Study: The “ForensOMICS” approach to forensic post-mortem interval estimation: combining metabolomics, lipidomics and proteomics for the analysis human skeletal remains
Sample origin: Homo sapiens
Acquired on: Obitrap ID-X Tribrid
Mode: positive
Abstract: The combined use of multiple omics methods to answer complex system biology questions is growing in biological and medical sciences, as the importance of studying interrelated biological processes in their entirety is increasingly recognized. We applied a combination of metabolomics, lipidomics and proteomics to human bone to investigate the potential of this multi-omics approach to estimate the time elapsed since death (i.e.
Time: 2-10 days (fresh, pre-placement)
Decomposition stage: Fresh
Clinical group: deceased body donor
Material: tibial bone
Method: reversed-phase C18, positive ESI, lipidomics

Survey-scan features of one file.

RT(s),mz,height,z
212,835.589,3.1e6,1
212,879.614,1.8e6,1
212,821.573,1.7e6,-
212,814.578,1.6e6,-
212,834.616,1.4e6,-
212,730.247,1.3e6,1
212,901.628,1.3e6,-
212,1168.853,1.3e6,-
212,702.216,1.3e6,1
212,510.438,1.2e6,-
212,866.100,1.1e6,-
212,1081.804,1.0e6,-
212,771.054,8.5e5,-
212,638.975,8.3e5,-
212,628.502,8.0e5,-
212,924.143,7.9e5,2
212,672.541,7.9e5,1
212,888.114,7.4e5,-
212,844.590,7.1e5,-
212,965.718,7.0e5,-
212,554.465,6.2e5,-
212,656.511,5.9e5,1
212,797.500,5.8e5,-
212,744.586,5.7e5,-
213,480.428,5.8e5,-
214,830.637,2.0e6,1
214,1169.856,8.0e5,-
214,858.664,5.8e5,-
218,700.537,2.3e6,1
218,856.652,1.8e6,1
218,672.506,1.6e6,1
218,698.558,5.8e5,1
221,816.642,3.8e6,1
221,726.554,1.4e6,1
221,1081.804,6.7e5,-
222,670.527,6.1e5,-
224,436.344,8.6e5,1
225,772.616,2.5e6,1
225,668.547,1.5e6,1
225,962.673,1.2e6,1
